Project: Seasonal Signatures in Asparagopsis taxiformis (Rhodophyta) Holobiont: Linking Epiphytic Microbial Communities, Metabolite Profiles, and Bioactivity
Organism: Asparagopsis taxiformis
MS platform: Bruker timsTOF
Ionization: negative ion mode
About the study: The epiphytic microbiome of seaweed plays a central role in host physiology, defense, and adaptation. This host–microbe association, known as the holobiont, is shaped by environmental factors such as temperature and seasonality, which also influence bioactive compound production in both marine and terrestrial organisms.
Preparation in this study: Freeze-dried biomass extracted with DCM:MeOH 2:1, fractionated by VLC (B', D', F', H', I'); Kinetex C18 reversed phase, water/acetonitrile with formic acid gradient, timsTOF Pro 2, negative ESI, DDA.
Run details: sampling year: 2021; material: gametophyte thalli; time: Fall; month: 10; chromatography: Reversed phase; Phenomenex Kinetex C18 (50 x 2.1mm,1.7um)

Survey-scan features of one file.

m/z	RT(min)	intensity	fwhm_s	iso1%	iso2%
180.918	0.59	5.5e3	7	-	-
350.924	0.59	4.4e3	7	-	-
201.026	0.62	6.1e5	14	17	14
187.010	0.62	4.5e4	11	16	14
159.015	0.62	4.1e4	11	17	16
157.036	0.62	3.2e4	13	19	14
301.027	0.62	3.2e4	9	30	31
143.020	0.62	2.1e4	11	15	-
329.022	0.62	1.7e4	11	33	25
359.015	0.62	1.3e4	10	23	-
485.049	0.62	7.7e3	11	-	-
287.011	0.62	7.5e3	9	-	-
236.992	0.62	5.9e3	11	-	-
117.004	0.62	5.1e3	7	-	-
486.051	0.62	4.9e3	9	-	-
115.025	0.62	4.7e3	10	-	-
217.003	0.65	5.5e4	24	8	-
174.993	0.65	1.0e4	16	-	-
202.988	0.65	4.6e3	13	-	-
317.005	0.65	4.5e3	8	-	-
392.661	0.68	1.8e4	16	-	-
390.663	0.68	1.7e4	14	-	-
254.818	0.68	9.9e3	17	-	-
394.657	0.68	6.0e3	14	-	-
271.844	0.71	1.6e4	19	-	-
388.663	0.71	4.9e3	13	-	-
168.946	0.75	9.4e3	16	-	-
170.944	0.79	5.6e3	17	-	-
440.645	0.85	4.1e4	40	5	14
436.649	0.85	1.4e4	31	-	-
435.652	0.85	4.4e3	37	-	-
438.649	0.86	1.1e5	41	-	-
188.905	0.86	1.3e4	140	-	-
439.647	0.86	4.6e3	30	-	-
258.844	0.88	6.7e3	37	-	-
337.740	1.14	1.3e4	107	-	-
404.724	1.91	4.9e3	88	-	-
563.554	1.95	1.8e4	82	-	-
448.649	2.08	1.7e4	79	-	-
531.629	2.08	6.7e3	79	-	-
426.693	2.22	5.2e3	57	-	-
312.823	2.68	7.6e3	36	-	-
227.831	2.71	4.3e3	134	-	-
380.714	2.75	1.1e5	39	-	-
226.830	2.75	3.1e4	138	-	-
141.017	3.30	6.6e3	92	-	-
194.906	4.38	6.4e3	120	-	-
242.176	4.78	4.5e3	13	-	-
156.066	4.93	4.8e3	9	-	-
430.828	5.00	5.1e3	11	-	-
181.135	5.04	2.7e5	9	11	1
460.671	5.04	5.7e3	8	-	-
458.673	5.06	8.6e3	8	-	-
190.899	5.06	6.3e3	8	-	-
192.897	5.06	5.8e3	8	-	-
456.675	5.06	5.4e3	8	-	-
504.662	5.15	5.2e3	7	-	-
238.885	5.15	5.1e3	8	-	-
506.660	5.15	4.9e3	7	-	-
209.086	5.18	1.4e4	7	-	-
414.723	5.22	8.0e3	7	-	-
412.726	5.22	6.2e3	8	-	-
219.070	5.28	5.2e3	12	-	-
221.067	5.30	4.5e3	27	-	-
239.078	5.34	2.7e4	32	18	-
440.182	5.41	5.9e3	8	-	-
418.200	5.43	7.3e4	10	24	4
157.123	5.43	9.5e3	9	-	-
221.155	5.48	2.2e4	7	17	-
209.085	5.48	8.4e3	9	-	-
293.176	5.50	1.1e5	7	21	2
236.105	5.50	3.5e4	8	17	-
306.171	5.50	8.3e3	8	-	-
315.158	5.50	5.6e3	8	-	-
220.147	5.50	5.0e3	8	-	-
277.181	5.56	2.8e4	7	19	-
309.171	5.56	8.4e3	12	27	-
221.085	5.60	1.6e4	11	12	-
223.101	5.65	5.2e3	7	-	-
540.580	5.79	4.9e3	7	-	-
542.578	5.79	4.2e3	6	-	-
525.016	5.82	5.2e3	7	-	-
122.968	5.96	5.7e3	167	-	-
235.101	5.96	5.0e3	10	-	-
171.139	6.05	4.6e3	8	-	-
393.231	6.06	6.1e3	6	-	-
188.939	6.10	1.3e4	186	-	-
228.932	6.10	7.3e3	184	-	-
206.950	6.10	7.0e3	183	-	-
294.904	6.12	4.7e3	179	-	-
277.181	6.14	3.2e5	7	18	2
237.116	6.14	5.9e3	8	-	-
211.171	6.14	5.1e3	7	-	-
334.896	6.21	5.2e3	169	-	-
206.155	6.23	5.5e3	7	-	-
292.192	6.26	6.6e3	6	-	-
313.158	6.26	4.5e3	10	-	-
116.928	6.28	3.5e4	232	-	-
235.122	6.28	2.0e4	6	16	-
221.155	6.28	1.3e4	7	16	-
